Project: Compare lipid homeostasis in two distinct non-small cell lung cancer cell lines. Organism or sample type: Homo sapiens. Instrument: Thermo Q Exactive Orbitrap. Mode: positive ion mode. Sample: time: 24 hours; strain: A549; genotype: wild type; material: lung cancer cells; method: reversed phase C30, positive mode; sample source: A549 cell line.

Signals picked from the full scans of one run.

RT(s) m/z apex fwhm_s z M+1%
130 664.4630 2.2e5 6 1 56
130 322.2376 2.2e5 9 - -
133 343.1540 2.8e5 9 1 23
134 620.4371 2.0e5 8 - -
134 239.2482 3.7e5 3 1 15
134 283.0978 2.9e5 2 - -
135 475.3241 1.1e6 8 1 22
135 325.1982 2.8e5 7 1 12
136 489.3398 5.7e5 10 1 24
137 399.2507 9.4e5 8 - -
137 400.2541 1.9e5 11 1 15
144 267.1720 2.2e5 18 - -
164 283.0980 3.6e5 3 1 12
175 258.2794 3.7e5 20 - -
205 289.3233 1.0e6 17 1 18
216 284.3315 4.9e5 41 - -
269 638.3095 1.9e5 77 - -
272 668.3485 3.0e5 78 1 40
273 637.3061 5.4e5 76 - -
273 655.3361 2.1e5 76 - -
275 654.3328 5.5e5 77 - -
284 360.3626 4.6e5 66 1 27
291 448.3635 3.0e5 50 1 27
305 522.3561 5.8e5 48 1 28
333 346.2953 8.0e5 42 1 20
333 374.3265 2.4e5 43 - -
335 362.3167 2.3e5 43 - -
336 316.2564 5.4e5 42 1 12
336 259.1905 3.8e5 44 - -
477 354.3367 1.9e5 40 - -
490 525.3750 7.7e5 27 1 19
555 226.1802 3.6e5 37 - -
555 228.1958 6.9e5 37 1 14
555 430.3645 6.3e5 39 - -
556 417.3686 4.7e5 38 1 26
556 244.1908 3.0e5 37 - -
557 763.6758 2.4e5 39 - -
558 717.6146 5.1e5 42 1 49
558 762.6724 4.5e5 40 - -
565 697.6459 1.9e5 42 - -
575 445.3998 2.7e5 38 - -
618 445.3997 2.4e5 33 - -
619 417.3684 3.9e5 34 - -
619 244.1907 3.7e5 34 1 15
620 433.3905 2.5e5 33 - -
622 430.3643 4.9e5 36 - -
638 228.1958 6.6e5 34 - -
639 408.3103 3.9e5 98 1 27
662 363.2527 2.0e5 191 - -
670 541.3354 2.5e5 165 - -
695 702.6480 1.9e5 15 - -
709 413.2660 2.7e5 21 1 32
710 450.3575 6.1e5 21 - -
710 422.3261 5.5e5 22 - -
710 393.2899 1.9e5 15 - -
717 702.6479 2.5e5 7 - -
718 279.1588 3.5e5 23 - -
719 451.3609 1.9e5 22 - -
724 259.1902 5.6e5 21 1 16
724 431.3934 2.7e5 20 - -
724 388.3418 2.0e5 21 - -
730 763.6746 7.9e5 134 - -
733 764.6779 2.6e5 131 - -
733 430.3888 1.1e6 21 - -
735 393.2975 6.2e5 20 - -
737 625.5876 3.9e5 18 1 50
737 719.6207 2.6e5 135 - -
743 443.2676 3.9e5 22 1 25
743 739.6016 2.0e5 22 - -
744 359.3152 5.0e5 21 1 21
744 397.2712 5.0e5 22 1 24
744 341.3047 4.0e5 22 1 22
745 698.6489 3.4e5 130 - -
749 459.4152 2.3e5 21 1 34
750 811.7030 1.3e6 23 - -
750 813.7101 2.9e5 19 1 21
752 812.7064 7.7e5 22 - -
753 896.6511 2.8e5 20 - -
754 774.7075 1.2e6 19 1 55
754 384.3254 3.3e5 16 - -
755 759.6719 3.4e5 22 - -
755 761.6956 1.2e6 17 1 20
755 724.6040 9.0e5 15 1 25
755 739.5710 2.6e5 16 - -
756 665.5943 1.2e6 17 1 53
756 745.6585 1.1e6 20 - -
756 684.6120 7.1e5 16 - -
756 895.6476 5.0e5 18 - -
756 789.7187 4.5e5 17 1 43
757 635.4886 2.1e5 10 - -
757 750.6887 2.5e5 14 1 16
761 727.7116 5.4e5 16 1 29
761 725.6876 2.0e5 15 - -
763 663.6396 2.8e5 9 - -
763 875.6786 2.3e5 15 - -
764 645.6295 2.2e5 5 - -
764 726.7086 1.0e6 16 - -
765 791.7346 1.1e6 15 1 50
765 338.3413 5.0e5 22 1 25
765 754.7387 2.8e5 14 1 52
774 732.6889 1.9e5 38 - -
776 388.3783 2.6e5 39 - -
776 574.3164 3.0e5 193 - -
791 436.3419 6.4e5 199 1 25
792 687.6031 2.3e5 52 1 39
796 459.4151 3.6e5 15 - -
800 625.5877 7.8e5 104 1 49
805 646.6315 2.3e5 5 - -
807 665.5646 2.6e5 5 - -
808 368.4246 6.6e5 15 1 34
812 790.7238 3.7e5 36 - -
812 494.3600 2.7e5 13 - -
814 740.5770 4.6e5 55 1 33
814 789.7190 6.8e5 66 - -
814 740.7244 2.9e5 6 - -
815 728.7145 3.6e5 37 - -
817 754.7387 5.9e5 64 - -
817 735.6700 2.4e5 35 - -
818 875.6792 4.4e5 55 - -
819 384.3257 8.5e5 61 - -
819 685.6616 3.3e5 30 - -
820 896.6509 5.9e5 100 - -
821 288.9217 2.2e5 15 - -
821 750.6886 5.6e5 62 - -
822 895.6479 9.4e5 103 - -
822 739.5734 7.6e5 69 - -
822 645.6281 6.6e5 23 1 54
822 876.6820 2.9e5 39 - -
823 755.7417 2.9e5 54 - -
823 739.7031 2.3e5 47 - -
823 897.6528 2.1e5 38 - -
823 741.7275 2.0e5 25 - -
826 664.6425 4.0e5 32 - -
828 385.3291 2.9e5 43 - -
829 732.6886 2.4e5 4 - -
831 705.6323 6.3e5 72 - -
831 1101.9620 2.2e5 14 - -
834 727.7119 1.1e6 64 - -
835 962.6717 2.9e5 10 1 60
835 934.6394 2.0e5 16 1 77
836 679.6353 7.5e5 139 1 45
836 417.3763 2.4e5 9 - -
844 815.7337 2.2e5 49 1 45
847 709.6812 1.1e6 11 1 54
847 585.2403 2.7e5 14 1 29
848 759.6720 8.5e5 33 - -
849 715.6339 4.3e5 35 - -
851 578.3969 4.2e5 14 1 39
852 360.3233 6.7e5 6 1 26
852 822.4816 5.4e5 12 1 42
852 217.0179 3.6e5 16 - -
852 695.6663 2.6e5 28 1 65
852 441.2972 2.3e5 15 - -
852 533.3387 2.0e5 14 - -
853 725.6881 6.4e5 19 - -
854 383.3992 2.4e5 5 - -
854 828.5629 2.0e5 9 - -
856 813.7109 4.0e5 32 1 18
856 507.3509 1.9e5 19 - -
856 716.6360 2.6e5 25 - -
857 736.5126 2.9e5 11 1 51
858 562.4019 1.2e6 12 1 43
858 475.2970 2.1e5 12 - -
858 802.5546 1.9e5 12 - -
859 517.3442 4.2e5 13 - -
859 829.5844 3.3e5 14 1 69
859 739.5229 2.7e5 13 - -
860 801.5522 2.8e5 12 - -
868 762.5271 2.8e5 14 1 51
870 765.5377 2.4e5 17 - -
874 911.4820 1.9e5 10 - -
875 700.6075 1.1e6 87 - -
875 731.6560 9.6e5 35 - -
876 385.2735 8.2e5 7 1 32
876 388.2836 5.9e5 7 1 24
876 918.5958 3.0e5 8 1 54
876 889.4998 2.9e5 7 1 52
876 673.5287 2.2e5 13 1 56
877 465.3769 1.1e6 110 - -
877 912.5756 5.2e5 7 1 56
877 884.5441 4.6e5 8 1 47
877 890.5642 2.5e5 10 1 59
877 867.5173 2.4e5 7 1 49
878 788.7242 3.0e5 31 - -
880 478.3878 3.5e5 91 - -
887 421.2849 4.5e5 10 1 30
888 466.3799 2.0e5 83 - -
895 673.5885 1.9e5 34 - -
895 718.6458 2.0e5 31 1 54
895 674.6199 1.9e5 37 1 60
906 366.3729 7.5e5 11 1 27
916 388.3784 2.3e5 50 1 32
927 470.4204 2.3e5 25 - -
932 740.5019 6.9e5 10 1 54
934 427.3781 5.2e5 10 1 32
934 643.5774 2.4e5 26 - -
940 717.5565 2.5e5 9 1 46
940 566.4549 2.1e5 14 1 29
942 466.2588 3.6e5 163 - -
944 512.3008 3.1e5 133 - -
947 392.2641 2.4e5 105 - -
947 432.2742 2.4e5 80 - -
947 492.4045 5.3e5 24 - -
947 634.2012 2.8e5 10 1 20
947 450.3577 2.3e5 100 - -
948 431.3519 3.0e5 10 1 32
948 447.3468 2.3e5 23 - -
948 618.2272 2.3e5 10 1 29
949 641.3034 2.8e5 11 1 46
950 781.5482 3.1e5 19 - -
951 493.4079 2.1e5 10 - -
952 689.6382 9.9e5 10 1 21
952 679.5778 3.4e5 8 1 47
952 851.6228 2.7e5 7 - -
952 767.6769 2.4e5 10 - -
952 668.4648 1.9e5 9 1 33
952 764.5432 1.9e5 9 1 59
953 1254.8414 6.3e5 9 1 99
953 727.6557 2.0e5 17 - -
953 1226.8092 4.3e5 10 1 79
954 540.3321 9.2e5 187 - -
954 574.3165 4.5e5 155 - -
955 697.5259 6.4e5 10 1 44
955 683.5716 5.1e5 10 1 41
955 726.6523 3.9e5 36 - -
955 339.2891 3.3e5 10 1 22
955 866.5912 3.3e5 8 1 49
955 838.5594 2.4e5 9 - -
955 687.5826 2.3e5 10 - -
955 342.2993 2.1e5 13 - -
956 506.3477 5.2e5 189 - -
956 385.2734 3.1e5 13 1 35
956 679.5551 2.4e5 7 1 64
956 544.4572 1.9e5 10 1 35
958 778.5383 2.5e5 15 1 53
962 687.5373 1.1e6 10 - -
962 689.5442 1.0e6 10 1 67
962 688.5406 1.0e6 10 - -
962 681.5189 9.8e5 11 - -
962 686.5340 9.2e5 10 - -
962 682.5217 8.3e5 10 1 57
962 685.5311 7.9e5 10 - -
962 695.5658 5.5e5 9 1 62
962 699.5770 2.8e5 10 1 62
963 693.5573 6.3e5 13 1 70
966 807.5643 6.1e5 18 1 44
966 582.5455 2.3e5 25 - -
966 674.6191 2.1e5 19 - -
967 851.6222 8.2e5 18 - -
967 804.5540 5.8e5 15 - -
967 400.3208 3.1e5 56 - -
967 857.5783 2.8e5 8 1 36
967 790.7248 2.4e5 4 - -
968 679.5756 1.2e6 13 1 46
968 660.6025 9.8e5 14 1 17
968 854.5694 7.9e5 9 1 53
968 713.5993 4.7e5 9 1 39
969 723.5419 1.0e6 9 1 48
969 709.5851 7.9e5 9 1 51
969 705.5705 3.5e5 8 1 52
969 358.3101 2.6e5 13 - -
970 767.6766 7.0e5 14 - -
970 707.5781 5.9e5 9 1 58
972 717.5660 1.2e6 22 - -
972 852.6244 5.1e5 13 1 32
972 695.5486 2.1e5 13 - -
972 729.5174 2.1e5 20 - -
972 682.6795 1.1e6 10 1 38
972 711.5458 9.4e5 23 - -
972 768.6806 3.5e5 13 - -
972 805.5571 2.6e5 17 - -
972 553.3902 2.0e5 8 1 44
972 771.7080 2.0e5 14 - -
972 788.6094 1.9e5 16 - -
973 725.4372 2.3e5 9 1 60
974 619.6133 3.2e5 11 1 54
974 982.8915 3.1e5 11 - -
974 880.5850 1.9e5 12 1 55
974 590.4812 1.9e5 10 - -
976 541.3355 3.9e5 186 - -
976 758.5526 3.8e5 12 - -
977 765.5753 3.0e5 11 1 71
977 756.5431 2.6e5 9 - -
978 757.5479 7.1e5 10 - -
978 759.5539 2.5e5 8 - -
978 253.0778 2.0e5 96 - -
979 754.5375 1.0e6 11 1 61
979 763.5693 3.5e5 9 1 66
979 761.5608 2.6e5 8 - -
979 762.5642 2.5e5 9 - -
979 606.4698 2.0e5 3 - -
979 760.5583 2.0e5 10 - -
981 718.5696 6.0e5 23 - -
981 720.5763 3.9e5 21 - -
982 726.5042 2.8e5 12 1 48
984 714.5563 1.3e6 21 - -
984 710.5424 1.1e6 20 - -
984 719.5727 8.5e5 20 - -
984 709.5393 7.0e5 21 - -
984 721.5815 5.0e5 23 - -
984 722.5833 4.4e5 9 - -
984 833.5806 3.2e5 15 - -
984 727.6000 2.3e5 17 - -
984 725.5941 2.3e5 10 - -
984 712.5494 1.2e6 23 - -
984 830.5700 1.1e6 10 1 54
984 726.5968 2.3e5 12 - -
985 756.6970 4.1e5 23 1 47
986 677.5597 8.5e5 9 1 56
986 225.1961 2.2e5 143 - -
989 513.5370 3.7e5 9 1 47
989 531.5475 2.4e5 8 - -
990 738.5658 7.2e5 20 - -
990 900.7113 3.5e5 8 1 44
990 705.5913 2.9e5 15 1 53
990 752.5194 2.8e5 15 - -
990 592.4605 2.8e5 21 1 47
990 893.6091 2.3e5 8 - -
990 652.4484 2.2e5 8 1 36
990 741.5752 1.1e6 22 1 60
990 740.5729 9.0e5 28 - -
990 837.6424 7.4e5 8 1 45
990 745.5892 6.8e5 22 - -
990 736.5592 6.2e5 16 - -
990 737.5626 5.3e5 22 - -
990 854.6477 2.2e5 9 - -
991 856.5862 9.3e5 10 1 49
991 708.6967 2.8e5 19 - -
991 859.5956 2.3e5 12 1 53
992 494.5658 2.7e5 9 1 37
995 368.3885 7.9e5 32 1 27
995 695.5791 3.5e5 9 1 41
996 907.5977 2.8e5 9 1 57
996 879.5702 2.0e5 5 - -
997 724.5065 6.2e5 8 1 40
997 738.5078 5.2e5 7 - -
997 697.5866 4.5e5 9 1 63
997 602.5134 4.0e5 8 1 40
997 599.5036 4.0e5 6 1 49
997 904.5882 2.7e5 9 - -
997 792.5534 2.1e5 8 1 39
998 906.5913 2.7e5 9 - -
998 575.3199 2.1e5 29 - -
999 699.5480 2.6e5 10 - -
1000 659.5277 2.4e5 7 1 41
1000 932.5222 2.0e5 9 - -
1001 933.6173 8.5e5 9 1 53
1001 910.5419 6.0e5 9 1 47
1001 905.5864 5.5e5 9 - -
1001 625.5195 5.5e5 8 1 52
1001 888.5599 4.6e5 9 1 57
1001 700.5508 4.0e5 8 - -
1001 698.5437 2.9e5 11 - -
1001 930.6070 2.5e5 9 1 76
1001 617.4809 2.3e5 6 1 42
1001 902.5741 2.1e5 9 - -
1002 692.5229 1.3e6 9 1 37
1002 695.5324 6.2e5 9 1 53
1002 703.5624 3.0e5 9 1 71
1002 420.3471 1.9e5 16 - -
1002 817.6086 2.8e5 4 1 32
1002 653.5980 1.9e5 13 - -
1004 651.6402 9.1e5 15 1 50
1006 791.5907 9.5e5 10 1 73
1006 790.5874 7.3e5 11 - -
1006 789.5836 6.7e5 11 - -
1006 788.5800 5.5e5 11 - -
1006 802.5347 2.0e5 9 - -
1006 803.5388 1.9e5 6 - -
1007 795.6042 5.7e5 10 1 38
1008 1085.9691 2.2e5 8 - -
1008 481.4725 3.1e5 19 1 45
1009 513.5371 6.8e5 6 1 31
1009 531.5477 5.1e5 7 1 32
1009 674.5854 3.3e5 6 - -
1009 1408.1764 2.5e5 5 - -
1009 724.5580 2.4e5 10 - -
1009 714.5779 2.2e5 6 - -
1009 666.4652 2.1e5 6 - -
1010 692.5942 6.6e5 8 - -
1010 389.0646 3.1e5 98 - -
1011 638.4340 3.0e5 5 - -
1012 729.6484 8.2e5 7 - -
1012 667.5381 3.1e5 9 1 48
1012 329.1592 2.5e5 99 - -
1012 738.6578 2.4e5 9 1 49
1013 664.5295 3.5e5 9 - -
1014 768.5545 7.9e5 8 1 50
1014 771.5635 4.2e5 8 1 49
1014 1208.8341 2.5e5 5 1 74
1015 1200.7764 3.9e5 4 - -
1015 1199.7764 3.2e5 5 - -
1015 779.5335 1.9e5 5 - -
1015 760.5124 1.9e5 13 - -
1015 1215.7486 5.9e5 7 1 83
1015 1221.8301 2.1e5 7 - -
1016 463.3893 2.3e5 55 - -
1016 521.5045 2.0e5 5 - -
1017 738.5070 7.2e5 6 1 44
1017 741.5179 6.3e5 6 1 29
